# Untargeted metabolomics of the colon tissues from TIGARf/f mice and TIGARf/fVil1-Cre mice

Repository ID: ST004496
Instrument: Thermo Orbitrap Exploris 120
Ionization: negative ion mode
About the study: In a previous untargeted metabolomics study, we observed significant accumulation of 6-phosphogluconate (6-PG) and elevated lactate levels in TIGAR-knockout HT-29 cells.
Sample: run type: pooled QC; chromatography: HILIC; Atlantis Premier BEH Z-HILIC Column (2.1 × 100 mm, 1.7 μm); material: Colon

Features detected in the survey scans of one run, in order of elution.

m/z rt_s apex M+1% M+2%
108.020 111 3.4e6 - -
152.023 111 9.1e5 9 -
99.009 111 6.3e5 - -
127.040 111 5.7e5 - -
165.077 111 5.9e5 - -
168.989 112 1.6e6 - -
71.014 112 1.2e6 - -
417.119 112 1.3e6 25 4
88.040 112 6.0e5 - -
191.020 112 2.8e6 - -
85.029 112 1.5e6 4 -
147.030 112 7.4e5 8 -
101.024 112 5.1e5 - -
117.056 112 2.6e6 - -
71.014 112 1.2e6 6 -
111.020 112 8.4e5 - -
87.045 113 9.1e5 - -
146.966 113 7.9e5 - -
165.077 113 6.9e5 - -
117.056 114 2.8e6 - -
168.989 114 1.5e6 - -
108.020 114 1.2e6 - -
83.025 114 4.9e5 - -
122.976 114 4.1e5 - -
146.966 114 9.2e5 - -
85.004 114 6.0e5 - -
88.040 114 5.8e5 - -
283.068 115 1.1e6 14 -
111.020 115 8.5e5 - -
168.989 115 1.5e6 - -
85.029 115 1.2e6 - -
377.071 115 9.4e5 18 -
85.004 115 6.2e5 - -
667.134 115 4.7e5 23 -
146.966 115 1.1e6 - -
71.014 116 9.4e5 - -
173.009 116 8.2e5 - -
122.976 116 5.3e5 - -
825.218 116 5.7e5 - -
87.009 117 4.5e6 - -
881.470 117 8.9e5 58 -
135.031 117 1.3e6 6 -
535.154 117 3.3e6 23 4
573.110 117 1.1e6 25 8
330.069 117 9.7e5 12 -
74.824 117 4.2e5 - -
557.136 117 4.3e6 21 4
268.071 117 1.1e6 - -
71.014 117 8.2e5 - -
639.139 117 5.8e5 - -
85.004 118 8.2e5 - -
863.173 118 4.9e5 37 17
352.050 118 2.8e6 12 -
349.076 118 1.7e6 - -
847.199 118 1.2e6 39 11
151.026 118 9.9e5 - -
165.056 118 4.8e5 - -
642.114 118 4.5e5 - -
675.417 118 6.6e5 - -
88.040 118 6.3e5 - -
168.989 118 1.5e6 - -
147.045 118 1.3e6 - -
165.077 118 1.1e6 - -
122.976 118 6.1e5 - -
83.025 118 4.6e5 - -
111.020 119 7.3e5 - -
112.052 119 5.9e5 - -
119.050 119 4.4e5 - -
103.040 119 3.8e6 - -
165.056 120 1.1e6 - -
454.134 120 5.8e5 22 -
119.050 120 5.5e5 11 -
201.026 121 1.1e6 - -
73.030 121 7.4e5 - -
249.007 122 1.7e6 9 5
71.014 122 7.4e5 - -
141.017 122 1.8e6 - -
190.051 122 1.3e6 - -
71.014 123 7.6e5 - -
111.020 124 6.4e5 - -
130.087 124 4.3e6 - -
73.030 124 2.3e6 - -
111.020 125 6.6e5 - -
208.065 125 5.6e5 - -
117.056 126 2.1e6 - -
150.042 126 4.3e5 - -
146.966 126 2.4e6 - -
165.056 126 8.7e5 - -
71.014 126 9.0e5 - -
111.020 126 6.5e5 - -
122.976 127 8.6e5 - -
249.049 127 1.3e6 12 -
99.009 127 5.1e5 - -
71.014 128 8.2e5 - -
112.052 128 6.3e5 - -
127.040 128 4.7e5 - -
246.075 128 1.5e6 - -
275.094 128 7.2e5 - -
72.009 128 5.2e5 - -
147.045 128 4.5e6 11 -
